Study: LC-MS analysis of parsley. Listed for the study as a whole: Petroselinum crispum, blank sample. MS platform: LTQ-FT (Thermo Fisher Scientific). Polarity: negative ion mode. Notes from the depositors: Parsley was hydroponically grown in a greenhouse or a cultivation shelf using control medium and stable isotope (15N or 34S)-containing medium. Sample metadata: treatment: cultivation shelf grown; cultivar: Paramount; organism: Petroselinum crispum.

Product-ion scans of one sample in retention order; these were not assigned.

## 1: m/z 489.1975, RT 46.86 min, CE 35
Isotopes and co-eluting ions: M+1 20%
                Mass    RelativeIntensity
-----------------------------------------
            285.1012                 1000
            286.1577                   51
            429.3200                   42
            443.1861                   93
            471.3203                   53

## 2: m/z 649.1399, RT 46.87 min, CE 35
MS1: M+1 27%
                Mass    RelativeIntensity
-----------------------------------------
            590.8325                   31
            591.5374                   34
            605.3987                  143
            606.2874                  912
            607.2413                 1000
            615.3904                  111
            632.6989                   71
            633.4000                  249

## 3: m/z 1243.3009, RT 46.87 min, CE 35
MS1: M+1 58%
                Mass    RelativeIntensity
-----------------------------------------
            560.3554                  181
            593.4796                  227
            632.9124                   99
            702.4381                  368
            710.4257                   89
            716.0104                   99
            726.4232                  393
            931.1742                   85
            931.8682                  363
            933.2213                  273
            934.3582                  457
            983.8171                   83
           1051.5986                  684
           1069.5013                  115
           1200.4673                 1000
           1201.4202                   81
           1212.4642                  231
           1226.6736                   86

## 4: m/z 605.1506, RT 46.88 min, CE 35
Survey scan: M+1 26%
                Mass    RelativeIntensity
-----------------------------------------
            269.1796                   66
            545.2630                 1000
            546.2403                  627
            563.2342                  426
            564.2455                  229

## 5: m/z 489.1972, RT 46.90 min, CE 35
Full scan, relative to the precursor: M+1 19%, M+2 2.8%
                Mass    RelativeIntensity
-----------------------------------------
            285.0885                 1000
            286.1711                   42
            429.3185                   34
            443.2919                  121
            471.3288                   61

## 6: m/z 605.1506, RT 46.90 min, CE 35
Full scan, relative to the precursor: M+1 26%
                Mass    RelativeIntensity
-----------------------------------------
            269.1361                   46
            545.2292                 1000
            546.2209                  376
            563.2437                  372
            564.3251                  140

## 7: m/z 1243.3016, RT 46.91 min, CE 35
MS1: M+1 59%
                Mass    RelativeIntensity
-----------------------------------------
            469.3799                  420
            537.2770                  543
            605.4736                  760
            606.2906                  867
            649.0406                  524
            681.2052                  874
            932.4133                  562
            935.6837                  481
           1051.3629                  257
           1069.6716                  336
           1123.6580                  287
           1185.2374                  589
           1200.2622                 1000
           1201.4602                  317
           1208.3167                  261
           1209.0259                  305
           1215.2644                  209
           1226.2139                  280

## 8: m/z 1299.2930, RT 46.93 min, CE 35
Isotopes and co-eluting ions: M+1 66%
                Mass    RelativeIntensity
-----------------------------------------
            912.1804                  525
            974.5457                  553
           1255.1486                 1000
           1281.3730                  413

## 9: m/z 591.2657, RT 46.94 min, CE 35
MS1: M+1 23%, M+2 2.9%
                Mass    RelativeIntensity
-----------------------------------------
            173.0896                   94
            175.0675                   37
            214.8726                   38
            333.0840                   35
            337.1652                   31
            343.3832                   39
            509.4024                   64
            511.2268                   54
            528.1375                   38
            531.0048                  164
            545.3701                   35
            554.4870                   39
            555.5784                   79
            572.6254                  321
            573.4177                 1000

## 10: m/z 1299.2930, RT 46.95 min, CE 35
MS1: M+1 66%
                Mass    RelativeIntensity
-----------------------------------------
           1281.3380                 1000

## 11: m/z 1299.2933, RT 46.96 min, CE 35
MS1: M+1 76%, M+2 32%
                Mass    RelativeIntensity
-----------------------------------------
           1280.8829                  875
           1281.6420                 1000

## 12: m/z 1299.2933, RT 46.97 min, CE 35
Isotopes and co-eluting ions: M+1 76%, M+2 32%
                Mass    RelativeIntensity
-----------------------------------------
            564.2801                  391
            812.1603                  321
            833.2158                  488
           1130.8939                  310
           1133.1289                  407
           1178.6150                  229
           1282.9128                 1000

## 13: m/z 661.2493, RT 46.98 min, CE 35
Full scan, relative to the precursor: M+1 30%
                Mass    RelativeIntensity
-----------------------------------------
            469.3151                   60
            485.4941                   46
            545.2465                   69
            563.5898                   74
            587.5939                   65
            615.1924                   55
            617.4421                 1000
            629.2650                   43
            631.3525                   38
            643.4531                  159

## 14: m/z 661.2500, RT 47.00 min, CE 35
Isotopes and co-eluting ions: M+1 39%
                Mass    RelativeIntensity
-----------------------------------------
            397.2142                   61
            429.5192                   65
            434.1296                   61
            479.5567                   41
            481.4346                   45
            485.3369                   50
            487.0745                   35
            530.2969                   63
            545.4727                   47
            563.3372                   59
            601.5246                  114
            615.3095                   54
            617.3543                 1000
            625.1191                   57
            629.4608                   35
            642.9557                   42
            643.5582                   75

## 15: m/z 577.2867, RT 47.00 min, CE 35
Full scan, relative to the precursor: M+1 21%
                Mass    RelativeIntensity
-----------------------------------------
            236.0757                   39
            269.0040                   44
            298.9039                   62
            353.1745                   49
            355.2561                   30
            373.1723                  106
            401.3829                   46
            415.2203                   38
            431.1866                   31
            445.4426                   60
            517.3839                   93
            531.3962                 1000
            533.6675                   53
            559.4273                  210

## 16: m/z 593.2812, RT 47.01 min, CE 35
                Mass    RelativeIntensity
-----------------------------------------
            284.0186                  200
            299.0877                 1000
            341.0710                   46

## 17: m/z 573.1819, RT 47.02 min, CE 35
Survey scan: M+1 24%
                Mass    RelativeIntensity
-----------------------------------------
            173.1423                  154
            241.0882                   65
            267.0355                   30
            285.1548                   72
            373.2233                  208
            399.2688                 1000
            417.2286                  713
            529.3572                  606
            555.2576                  144

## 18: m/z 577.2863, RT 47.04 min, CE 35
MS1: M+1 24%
                Mass    RelativeIntensity
-----------------------------------------
            269.1701                  168
            310.7565                   61
            328.3456                  120
            355.4076                   93
            373.2629                  144
            415.3325                  102
            431.3674                   40
            445.2407                  116
            471.4144                   42
            517.3622                  191
            531.4044                 1000
            532.6281                   53
            535.3132                  224
            549.3114                   69
            559.4026                   35

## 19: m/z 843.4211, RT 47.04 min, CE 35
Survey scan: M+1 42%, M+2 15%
                Mass    RelativeIntensity
-----------------------------------------
            343.2750                   44
            505.5314                  268
            649.4570                   48
            663.4482                   37
            665.7834                   40
            666.6423                   81
            667.5387                  708
            681.5533                   65
            707.5474                   37
            737.2103                   38
            763.0352                   38
            783.4177                   61
            799.2190                  123
            807.3593                   77
            824.7536                  385
            825.5352                 1000

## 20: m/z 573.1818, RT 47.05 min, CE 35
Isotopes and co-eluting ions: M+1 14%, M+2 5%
                Mass    RelativeIntensity
-----------------------------------------
            173.1194                  142
            241.1461                   61
            267.1642                   37
            285.2068                   64
            373.2452                  252
            399.1916                 1000
            417.2821                  867
            529.3432                  557
            555.3046                  173

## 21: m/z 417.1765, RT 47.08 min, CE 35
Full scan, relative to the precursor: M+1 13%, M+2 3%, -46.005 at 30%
                Mass    RelativeIntensity
-----------------------------------------
            151.1596                   87
            152.1948                  247
            168.9792                  155
            181.1290                   98
            213.0352                   99
            241.0338                   79
            255.1291                 1000
            280.1246                  215
            283.2164                  149
            315.3409                  153
            349.4020                  178
            368.9046                  116
            371.0330                  325
            373.1404                  365
            385.0988                  103
            387.1683                  139
            399.4194                  190
            402.2027                   78

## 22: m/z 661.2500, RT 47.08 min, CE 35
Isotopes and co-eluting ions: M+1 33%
                Mass    RelativeIntensity
-----------------------------------------
            269.3221                   34
            349.3570                   33
            486.0020                  122
            537.5381                   47
            556.1816                  111
            564.3909                  122
            600.6245                   38
            616.3293                  165
            618.3217                 1000
            619.2243                   67
            621.7126                   73
            626.2401                   33
            630.3452                  108
            640.3405                   54
            644.6000                  319

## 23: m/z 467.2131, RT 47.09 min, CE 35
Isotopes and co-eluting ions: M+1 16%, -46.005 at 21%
                Mass    RelativeIntensity
-----------------------------------------
            160.9374                   64
            175.0742                   76
            291.1995                  218
            303.3485                   43
            305.0965                  178
            319.3944                   42
            332.2910                   35
            335.2924                  146
            345.2565                   94
            346.2082                  119
            349.3719                   73
            361.4046                   52
            407.1457                  138
            421.2658                 1000
            423.5071                   53
            431.3522                   45
            448.5414                   87
            449.3154                  227

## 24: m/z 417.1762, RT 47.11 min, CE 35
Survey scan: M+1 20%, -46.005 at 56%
                Mass    RelativeIntensity
-----------------------------------------
            152.9294                  168
            173.0115                  132
            202.0983                  143
            236.9023                  401
            240.8397                  136
            243.1376                  177
            266.1627                  128
            307.3105                  126
            315.0501                  361
            337.1548                  451
            355.2994                  147
            359.0499                  156
            373.0846                 1000
            381.4008                  137
            385.2574                  354
            387.3721                  127
            389.3365                  209
            399.7371                  604

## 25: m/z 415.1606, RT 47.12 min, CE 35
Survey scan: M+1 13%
                Mass    RelativeIntensity
-----------------------------------------
            145.1058                  177
            196.1145                 1000
            215.1982                  119
            237.0372                  158
            241.1420                  639
            253.1910                  255
            269.0403                  687
            270.2761                  343
            325.1392                  144
            329.3035                  426
            341.0194                  287
            343.2815                  196
            352.3383                  177
            355.1942                  128
            371.1255                  339
            372.3466                  164
            382.9522                  124
            400.2516                  145

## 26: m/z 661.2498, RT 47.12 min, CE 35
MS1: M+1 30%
                Mass    RelativeIntensity
-----------------------------------------
            326.2027                   46
            348.3931                   51
            349.9368                   68
            372.2368                   77
            481.4706                   41
            486.4836                  143
            500.4536                   64
            584.5354                   44
            589.0493                   61
            600.5818                   70
            602.3661                  106
            603.5016                   46
            616.5018                  118
            618.2598                 1000
            626.4575                  161
            633.0737                   72
            643.7847                  294
            644.4724                  109

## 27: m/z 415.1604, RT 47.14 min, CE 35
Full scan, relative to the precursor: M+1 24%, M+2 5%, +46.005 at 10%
                Mass    RelativeIntensity
-----------------------------------------
            196.1439                  481
            211.0964                 1000
            213.1516                  320
            221.1292                  160
            241.1640                  293
            299.3274                  183
            345.2483                  302
            355.1423                  292
            369.3156                  207
            371.2139                  135
            372.2294                  208
            375.4518                  194
            383.1804                  225
            386.1454                  290
            386.7504                  261
            387.4529                  264
            397.2039                  294
            400.3719                  194

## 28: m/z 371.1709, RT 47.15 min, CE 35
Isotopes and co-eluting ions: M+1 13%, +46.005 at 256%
                Mass    RelativeIntensity
-----------------------------------------
            113.0095                   62
            142.9462                   42
            148.9545                   91
            161.1326                   87
            202.9742                  352
            311.1631                 1000
            327.1123                   52
            329.2314                  241
            353.0626                  122

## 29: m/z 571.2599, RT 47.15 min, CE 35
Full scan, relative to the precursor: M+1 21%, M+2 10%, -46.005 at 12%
                Mass    RelativeIntensity
-----------------------------------------
            208.0822                   91
            216.9928                   81
            259.0299                   51
            275.1496                   42
            387.4672                   52
            391.2423                   42
            399.3367                  175
            417.1271                  170
            448.3142                   68
            449.0984                   57
            453.3922                   50
            485.2587                   56
            509.2449                  116
            511.2740                  110
            523.1207                   75
            535.1167                   79
            553.4144                 1000
            554.8670                   47

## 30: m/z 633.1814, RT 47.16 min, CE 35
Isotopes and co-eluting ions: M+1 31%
                Mass    RelativeIntensity
-----------------------------------------
            307.0681                  371
            427.2044                 1000
            453.2019                  453
            471.2032                  689
            487.3629                   65
            553.4081                   36
            571.3693                   38
            573.3987                   81
            587.4438                   42
            589.3371                  114
            597.5347                   30
            614.6686                   60
            615.2825                  392

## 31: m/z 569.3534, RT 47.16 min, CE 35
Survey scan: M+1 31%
                Mass    RelativeIntensity
-----------------------------------------
            274.8261                  358
            293.0913                  359
            329.3237                  727
            338.2837                  310
            437.2667                  586
            447.3966                  692
            463.2304                  562
            464.4586                  428
            465.8225                  389
            481.5150                  601
            495.7109                  360
            522.2747                  806
            523.0625                  392
            525.2121                  425
            533.3113                  588
            537.3021                  447
            539.0068                 1000
            551.3138                  910

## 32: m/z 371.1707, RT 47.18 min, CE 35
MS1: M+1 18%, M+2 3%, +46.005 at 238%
                Mass    RelativeIntensity
-----------------------------------------
            148.9422                  108
            161.0098                   43
            202.8943                  319
            221.1034                   41
            267.7003                   33
            277.0545                   37
            283.1346                   47
            309.1766                   40
            311.0298                 1000
            329.0994                  257

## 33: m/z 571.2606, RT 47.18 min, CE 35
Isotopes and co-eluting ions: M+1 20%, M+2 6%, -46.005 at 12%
                Mass    RelativeIntensity
-----------------------------------------
            297.3232                  141
            355.2436                  125
            367.2955                  236
            373.2369                  124
            395.3980                  173
            399.4109                  236
            417.3013                  154
            435.6589                  124
            485.1786                  119
            487.5692                   95
            499.2121                  109
            509.4301                  125
            511.4346                  278
            523.0867                  547
            528.3954                  105
            535.5629                  118
            541.4278                  416
            553.4107                 1000

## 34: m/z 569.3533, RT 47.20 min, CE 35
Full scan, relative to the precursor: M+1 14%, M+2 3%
                Mass    RelativeIntensity
-----------------------------------------
            219.0980                  172
            271.1993                  251
            359.2295                  134
            365.3896                  186
            381.0427                  157
            437.5306                  155
            451.1263                  395
            481.5086                  236
            494.2543                  164
            509.4004                  139
            521.4451                  515
            523.2357                  283
            525.1179                  143
            527.5079                  251
            531.2525                  210
            539.5374                 1000
            549.5688                  323
            551.4575                  267

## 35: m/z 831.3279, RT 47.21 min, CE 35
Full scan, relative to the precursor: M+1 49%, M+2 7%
                Mass    RelativeIntensity
-----------------------------------------
            371.1421                  852
            373.1871                  216
            463.1460                  108
            485.1776                  130
            563.2462                  178
            622.2750                  139
            624.1532                  128
            625.3951                  365
            649.6498                  122
            655.5475                  324
            657.6380                  103
            669.2620                  509
            699.3719                  112
            709.6920                  126
            786.3566                  904
            787.3215                 1000
            812.9932                  221
            813.8119                  312

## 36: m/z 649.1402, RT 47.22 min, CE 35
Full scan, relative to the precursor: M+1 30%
                Mass    RelativeIntensity
-----------------------------------------
            300.1734                  439
            315.1726                 1000
            397.3282                   95
            399.1959                   71
            416.4540                   55
            459.1750                   60
            486.4518                   47
            489.1808                   72
            495.3185                   64
            500.4594                   54
            505.3286                  201
            519.5336                   70
            590.5472                   50
            591.4708                   76
            609.2625                  139
            615.4306                   87
            632.3466                  223
            633.2114                  217

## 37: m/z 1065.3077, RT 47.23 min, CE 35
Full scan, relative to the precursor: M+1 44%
                Mass    RelativeIntensity
-----------------------------------------
            417.1716                  135
            545.1555                  760
            701.0743                  392
            756.3873                  415
            805.1613                  403
            871.0104                  129
            877.4185                  171
            885.3528                  396
            889.3660                 1000
            923.4431                  236
            929.7576                  287
            943.4558                  250
           1000.7327                  246
           1020.2417                  608
           1021.1943                  413
           1032.3925                  218
           1047.7495                  302

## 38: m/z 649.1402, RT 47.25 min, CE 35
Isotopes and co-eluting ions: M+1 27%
                Mass    RelativeIntensity
-----------------------------------------
            300.0632                  266
            315.1504                 1000
            357.2709                  129
            399.0637                   53
            417.8286                   54
            467.7747                   51
            487.5767                   55
            501.1746                  101
            505.4568                  161
            519.0113                   69
            590.4677                   68
            591.2009                  125
            606.6123                  121
            607.5248                   56
            609.3843                  172
            629.3362                   53
            632.3177                  449
            633.3793                  185

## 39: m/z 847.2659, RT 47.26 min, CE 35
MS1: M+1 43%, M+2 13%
                Mass    RelativeIntensity
-----------------------------------------
            315.0707                   70
            371.3859                   79
            412.8607                   51
            431.1813                  260
            563.2648                  145
            589.3260                   72
            629.2068                   56
            670.3598                   96
            671.2149                   60
            725.3713                   48
            741.7396                   52
            770.7963                   60
            785.5067                   58
            802.4362                 1000
            803.2095                  156
            803.8475                  118
            828.3564                  258
            829.3812                  249

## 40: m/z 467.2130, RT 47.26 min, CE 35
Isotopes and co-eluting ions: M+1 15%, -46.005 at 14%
                Mass    RelativeIntensity
-----------------------------------------
            156.9835                  165
            159.0968                  214
            161.0677                  207
            162.9744                   74
            175.0004                  367
            183.0102                   63
            225.1630                   71
            291.1918                  619
            303.1326                  145
            335.2170                   63
            349.3436                  120
            387.3528                   54
            405.2321                   97
            407.2867                  494
            421.2526                 1000
            423.1296                   83
            431.3007                  118
            449.2720                  730

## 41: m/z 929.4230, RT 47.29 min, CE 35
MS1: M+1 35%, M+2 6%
                Mass    RelativeIntensity
-----------------------------------------
            884.6006                  257
            885.5054                 1000

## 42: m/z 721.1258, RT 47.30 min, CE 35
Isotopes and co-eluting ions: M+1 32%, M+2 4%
                Mass    RelativeIntensity
-----------------------------------------
            323.1841                   85
            544.5759                   94
            545.4395                  198
            589.5070                  142
            599.3961                  104
            605.2678                 1000
            618.4329                   87
            629.4661                   94
            630.2997                   93
            631.3240                  122
            633.3488                  137
            641.9975                  209
            658.0377                  157
            676.0999                  552
            677.3934                  253
            684.3911                  119
            689.5971                  125
            703.4605                  277

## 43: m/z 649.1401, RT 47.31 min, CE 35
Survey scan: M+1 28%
                Mass    RelativeIntensity
-----------------------------------------
            294.8204                   61
            353.2219                   61
            397.3914                  106
            451.0974                  143
            466.2703                   94
            471.2859                  136
            473.2992                   83
            482.0167                   70
            487.3597                  167
            516.3198                   86
            587.6031                  271
            593.3618                  138
            604.5279                  126
            605.3606                  898
            613.2727                  139
            630.7633                 1000
            631.5038                  788
            634.0143                  117

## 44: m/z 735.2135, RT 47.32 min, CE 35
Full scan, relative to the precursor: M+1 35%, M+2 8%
                Mass    RelativeIntensity
-----------------------------------------
            269.0945                  178
            545.2531                  267
            563.2458                 1000
            591.4321                  101
            633.4031                   41
            657.3594                   34
            675.2628                   36
            717.1921                  139

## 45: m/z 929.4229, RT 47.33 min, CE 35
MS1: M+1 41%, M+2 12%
                Mass    RelativeIntensity
-----------------------------------------
            884.7321                  254
            885.6259                 1000

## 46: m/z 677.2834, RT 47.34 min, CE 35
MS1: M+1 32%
                Mass    RelativeIntensity
-----------------------------------------
            444.3714                   31
            520.3020                   79
            541.3016                   37
            585.2675                   87
            617.3209                 1000
            627.3575                   70
            633.5215                   45
            645.3688                  151
            659.2299                  479

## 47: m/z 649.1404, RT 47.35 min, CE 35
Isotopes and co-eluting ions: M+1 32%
                Mass    RelativeIntensity
-----------------------------------------
            319.0374                   90
            357.1535                  138
            381.2141                  144
            397.3045                   84
            422.2775                  224
            459.5019                   72
            472.3293                  125
            487.3165                   93
            548.0989                  109
            575.3102                  114
            588.5605                  402
            601.3861                   79
            604.1479                  162
            605.3348                 1000
            613.0444                  178
            619.5817                   74
            630.3808                  778
            631.4481                  330

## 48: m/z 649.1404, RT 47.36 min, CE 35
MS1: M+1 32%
                Mass    RelativeIntensity
-----------------------------------------
            341.4240                  134
            440.2322                  153
            441.2590                  160
            455.4831                  162
            466.0793                  133
            505.4877                  431
            506.3506                  151
            520.6202                  147
            522.1904                  148
            554.4395                  128
            605.3313                  368
            606.4323                  261
            607.4897                  127
            611.4647                  127
            614.1777                  208
            631.4277                 1000
            632.4072                  269
            635.3028                  173

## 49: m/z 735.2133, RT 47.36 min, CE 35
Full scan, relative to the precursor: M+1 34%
                Mass    RelativeIntensity
-----------------------------------------
            269.1832                  190
            545.3049                  269
            563.2614                 1000
            591.4813                   66
            657.3705                   34
            675.2567                   36
            717.3635                  155

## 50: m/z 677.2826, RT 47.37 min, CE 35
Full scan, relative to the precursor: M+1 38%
                Mass    RelativeIntensity
-----------------------------------------
            488.3477                   32
            520.2798                   77
            585.3730                   76
            617.3206                 1000
            627.3176                   77
            633.4957                   33
            644.3688                   31
            645.4694                  131
            659.2854                  427

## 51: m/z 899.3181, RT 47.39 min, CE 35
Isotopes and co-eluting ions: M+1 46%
                Mass    RelativeIntensity
-----------------------------------------
            534.2956                   43
            836.5163                   34
            854.4048                   85
            855.3864                   51
            880.3699                 1000
            881.4066                  364

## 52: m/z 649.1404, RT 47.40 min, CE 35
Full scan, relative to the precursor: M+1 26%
                Mass    RelativeIntensity
-----------------------------------------
            335.2284                  227
            416.3549                  168
            426.4564                  204
            440.3159                  249
            471.5220                  301
            473.2021                  161
            488.5583                  158
            512.5173                  150
            513.2924                  195
            517.0140                  208
            570.6950                  395
            571.6440                  156
            589.4209                  527
            590.3155                  160
            606.3199                  835
            613.3145                  198
            620.0459                  234
            631.3532                 1000

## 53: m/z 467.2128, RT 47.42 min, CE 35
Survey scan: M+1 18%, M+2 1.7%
                Mass    RelativeIntensity
-----------------------------------------
            156.9453                   71
            159.0062                   61
            160.9980                  191
            174.9718                  449
            291.1839                  814
            292.2934                  144
            303.1345                   52
            337.1609                   69
            349.2343                  123
            387.2823                   66
            405.3644                  240
            406.2320                   55
            407.2381                  615
            408.2970                  122
            421.1803                   36
            431.4028                   57
            449.2933                 1000
            450.3520                  167

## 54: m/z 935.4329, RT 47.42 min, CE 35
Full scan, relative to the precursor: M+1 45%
                Mass    RelativeIntensity
-----------------------------------------
            465.2056                   34
            467.3777                 1000
            468.3645                   89
            717.4575                   34
            743.2092                   51
            758.5179                  245
            759.4434                  105
            855.2662                   36
            890.4507                   91
            891.3032                   83
            916.1102                   55

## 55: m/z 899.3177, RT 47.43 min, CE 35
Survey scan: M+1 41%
                Mass    RelativeIntensity
-----------------------------------------
            836.4309                   37
            862.4987                   34
            868.2546                   32
            869.4351                   32
            880.3554                 1000
            881.4308                  348

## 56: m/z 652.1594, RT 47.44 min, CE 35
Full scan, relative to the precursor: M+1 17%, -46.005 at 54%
                Mass    RelativeIntensity
-----------------------------------------
            423.2139                  106
            472.4956                   60
            515.0860                   34
            520.3404                   47
            566.1586                   50
            587.0153                   36
            592.2413                   45
            606.3403                   31
            607.6551                  156
            608.4194                 1000
            633.5671                   98
            634.3380                   54

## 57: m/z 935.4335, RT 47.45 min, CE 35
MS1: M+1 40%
                Mass    RelativeIntensity
-----------------------------------------
            467.2659                 1000
            468.4306                   54
            758.5208                   98
            759.5528                   44
            898.4066                   43
            916.5615                   40
            917.5102                   44

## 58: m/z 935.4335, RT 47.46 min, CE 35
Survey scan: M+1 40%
                Mass    RelativeIntensity
-----------------------------------------
            404.2415                   69
            467.3535                 1000
            468.2776                  167
            564.2900                   49
            609.6699                  131
            611.5526                   93
            671.3123                   54
            685.2611                   92
            758.4625                  206
            759.3838                  152
            760.5445                   56
            826.8076                   56
            850.3500                  139
            862.3586                   67
            891.6535                  137
            892.5165                   87
            900.6906                   51
            917.4959                   76

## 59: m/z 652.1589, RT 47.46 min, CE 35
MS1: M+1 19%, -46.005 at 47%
                Mass    RelativeIntensity
-----------------------------------------
            607.3783                   81
            608.3660                 1000

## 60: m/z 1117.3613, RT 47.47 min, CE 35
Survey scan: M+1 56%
                Mass    RelativeIntensity
-----------------------------------------
            558.1501                  531
            690.5366                  726
            779.4321                  896
            816.3784                  943
            976.5227                 1000
           1099.2520                  920

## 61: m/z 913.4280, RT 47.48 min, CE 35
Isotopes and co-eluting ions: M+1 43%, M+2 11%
                Mass    RelativeIntensity
-----------------------------------------
            603.4894                  192
            621.4822                  182
            623.2349                  278
            665.2418                  246
            732.4316                  165
            737.5438                  575
            739.8519                  180
            750.8839                  190
            793.4752                  201
            807.7114                  234
            825.6977                  254
            833.5118                  139
            853.5703                  156
            869.3679                 1000
            877.1948                  171
            890.3369                  247
            894.1252                  273
            895.5230                  854

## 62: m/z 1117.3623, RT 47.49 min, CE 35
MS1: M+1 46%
                Mass    RelativeIntensity
-----------------------------------------
            465.3421                 1000
            909.6475                  175
            941.3292                  547

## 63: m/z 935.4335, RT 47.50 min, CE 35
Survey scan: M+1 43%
                Mass    RelativeIntensity
-----------------------------------------
            467.3025                 1000

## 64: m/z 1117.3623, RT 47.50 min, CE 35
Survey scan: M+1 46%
                Mass    RelativeIntensity
-----------------------------------------
            395.4159                  138
            468.3684                  117
            522.5269                  114
            606.4012                  369
            607.3138                  150
            612.6162                  213
            631.0049                  705
            642.2657                  106
            649.9161                  484
            811.4988                  487
            843.3672                  877
            897.4818                  192
            943.5203                  180
            965.4574                  213
           1033.4033                 1000
           1075.2041                  433
           1100.2548                  234
           1100.9531                  128

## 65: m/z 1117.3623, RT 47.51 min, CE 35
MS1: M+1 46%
                Mass    RelativeIntensity
-----------------------------------------
            484.5336                  433
            605.3338                  986
            649.4584                  354
            762.7378                  117
            974.7499                  166
           1037.9408                 1000
           1082.7228                  224
           1100.4778                  160

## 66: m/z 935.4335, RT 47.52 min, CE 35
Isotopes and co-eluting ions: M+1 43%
                Mass    RelativeIntensity
-----------------------------------------
            287.2269                  210
            399.2992                  167
            430.9833                  234
            467.4051                  739
            468.4102                 1000
            469.2433                  625
            483.5235                  224
            519.4189                  150
            521.3294                  150
            529.6505                  168
            563.1886                  489
            699.2573                  172
            761.6704                  277
            801.4904                  338
            805.4733                  420
            875.1354                  661
            893.5540                  379
            919.7393                  453

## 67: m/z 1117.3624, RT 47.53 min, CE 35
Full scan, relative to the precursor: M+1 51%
                Mass    RelativeIntensity
-----------------------------------------
            449.4359                   68
            466.1437                   74
            485.1544                  208
            650.4414                 1000
            830.3762                  101
            836.4764                  158
            989.7622                  170
            991.3925                  299
           1018.7483                  169
           1028.2460                  169
           1030.3217                  341
           1032.3684                  249
           1101.0251                  209

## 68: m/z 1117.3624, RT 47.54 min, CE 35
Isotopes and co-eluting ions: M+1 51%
                Mass    RelativeIntensity
-----------------------------------------
            349.4147                  121
            467.4485                  198
            468.3380                   88
            504.4077                   90
            546.5320                  182
            605.2699                  662
            606.2997                 1000
            650.0629                  190
            686.1374                  133
            822.0797                  132
            893.6738                  134
            911.5929                  356
            987.3184                  164
           1032.9197                  284
           1033.5383                  242
           1039.9805                  176
           1074.0684                  937
           1100.8955                  527

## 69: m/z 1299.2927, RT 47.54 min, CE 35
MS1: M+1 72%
                Mass    RelativeIntensity
-----------------------------------------
           1181.1868                 1000

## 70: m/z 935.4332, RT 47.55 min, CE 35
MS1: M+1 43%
                Mass    RelativeIntensity
-----------------------------------------
            454.9562                  105
            457.1788                   84
            467.2790                  965
            468.4158                 1000
            469.4044                  445
            521.1576                  334
            523.3509                   84
            542.9745                   73
            563.4029                   84
            587.5308                   93
            604.9505                  128
            758.7172                   84
            761.1736                  204
            801.5099                   78
            834.7051                   69
            851.1411                   77
            893.1009                  303
            919.1238                  130

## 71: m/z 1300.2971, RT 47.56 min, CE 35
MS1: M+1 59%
                Mass    RelativeIntensity
-----------------------------------------
            545.4427                  206
           1177.4683                 1000
           1180.5526                  826

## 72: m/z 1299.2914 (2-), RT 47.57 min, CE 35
                Mass    RelativeIntensity
-----------------------------------------
            735.1205                 1000

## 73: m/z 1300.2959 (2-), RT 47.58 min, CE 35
                Mass    RelativeIntensity
-----------------------------------------
            830.4888                  253
           1256.4761                 1000

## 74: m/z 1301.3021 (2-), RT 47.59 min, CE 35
                Mass    RelativeIntensity
-----------------------------------------
            447.3472                 1000
            605.0820                  327
            606.4253                  762
            890.5586                  851
           1192.1338                  357
           1198.4916                  366
           1220.6104                  327
           1232.3713                  187
           1238.1626                  364
           1252.5554                  373
